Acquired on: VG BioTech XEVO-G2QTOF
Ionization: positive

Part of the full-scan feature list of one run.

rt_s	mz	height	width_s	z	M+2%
57	381.080	9.7e2	5	-	-
57	382.078	1.1e2	4	-	-
58	383.080	1.2e2	5	-	-
68	308.082	3.5e1	3	-	-
77	132.139	2.7e2	2	-	-
77	132.136	2.0e2	3	-	-
79	308.095	5.8e1	2	-	-
81	162.022	2.3e2	2	-	-
81	179.047	1.4e2	7	-	-
82	308.091	1.7e2	5	-	-
84	116.016	6.2e1	4	-	-
85	76.020	7.6e1	5	-	-
109	121.063	1.9e2	4	-	-
115	84.081	7.0e1	4	-	-
115	142.121	1.3e2	4	-	-
115	203.189	1.1e2	3	-	-
116	202.180	1.1e3	4	-	-
129	117.033	1.7e2	3	-	-
129	146.033	2.6e1	3	-	-
129	89.038	1.7e2	3	-	-
130	163.038	6.2e2	4	-	-
130	135.045	2.2e2	2	-	-
130	145.028	2.5e2	4	-	-
131	135.039	5.9e1	5	-	-
133	89.109	1.1e2	2	-	-
138	157.076	1.4e2	3	-	-
141	158.057	8.0e1	5	-	-
145	145.028	4.2e2	3	-	-
145	72.080	1.9e2	2	-	-
145	117.033	2.8e2	5	-	-
145	163.038	2.2e3	3	1	-
145	251.138	1.9e3	3	1	-
145	135.043	3.5e2	2	1	-
145	235.121	9.8e1	2	-	-
146	89.107	3.1e2	3	-	-
146	107.050	3.9e1	2	-	-
146	89.037	2.3e2	3	-	-
147	89.039	1.4e2	3	-	-
153	160.038	3.2e2	3	-	-
159	710.203	1.1e2	2	-	-
159	163.039	1.4e3	3	1	-
160	355.102	5.1e2	2	-	-
160	709.204	5.0e2	2	-	-
162	145.025	2.6e2	3	-	-
164	245.080	7.2e1	4	-	-
166	499.121	4.8e2	5	-	-
166	175.058	4.2e2	4	-	-
166	297.078	3.8e2	4	-	-
166	709.193	3.3e2	5	-	-
166	517.131	2.6e2	6	-	-
166	279.068	1.7e2	5	-	-
166	157.051	2.1e2	4	-	-
166	517.155	9.6e1	4	-	-
166	251.067	4.5e1	3	-	-
167	691.203	2.3e2	4	-	-
167	111.043	4.9e1	4	-	-
167	139.036	9.0e1	5	-	-
167	269.087	7.4e1	6	-	-
168	297.071	8.8e1	3	-	-
168	708.178	4.1e1	4	-	-
169	448.099	3.5e1	5	-	-
170	295.062	1.7e2	7	-	-
170	297.063	7.4e1	6	-	-
170	448.116	1.4e2	6	-	-
171	691.187	4.6e2	12	1	16
171	499.140	1.4e2	5	-	-
171	269.081	9.6e1	5	-	-
171	164.042	3.9e1	5	-	-
171	117.018	1.9e1	5	-	-
171	447.114	7.5e2	7	1	5
171	709.203	4.0e2	5	1	-
171	295.058	1.3e2	7	-	-
171	139.040	1.0e2	5	-	-
176	465.104	1.7e3	3	-	-
176	303.051	3.6e3	3	-	-
176	627.157	8.1e2	3	1	-
177	467.117	9.4e1	3	-	-
184	163.039	5.9e3	3	1	-
184	145.028	2.8e3	4	1	-
184	135.043	2.1e3	4	-	-
184	117.033	1.5e3	6	1	-
184	89.038	1.3e3	6	1	-
184	107.049	2.6e2	2	-	-
186	79.054	1.4e2	3	-	-
192	89.036	1.0e2	2	-	-
193	145.024	1.1e2	3	-	-
199	207.066	5.5e2	3	-	-
199	147.045	1.2e2	3	-	-
201	91.052	1.2e2	2	-	-
202	135.040	2.3e2	5	-	-
203	163.038	2.0e3	5	-	-
205	79.055	4.3e1	4	-	-
206	112.075	9.5e2	3	-	-
206	96.081	5.4e2	3	-	-
207	240.160	5.7e3	3	1	-
207	140.107	2.2e3	3	-	-
212	235.180	1.3e3	3	-	-
212	86.096	8.8e2	4	-	-
212	236.178	1.9e2	4	-	-
226	124.111	1.6e3	4	-	-
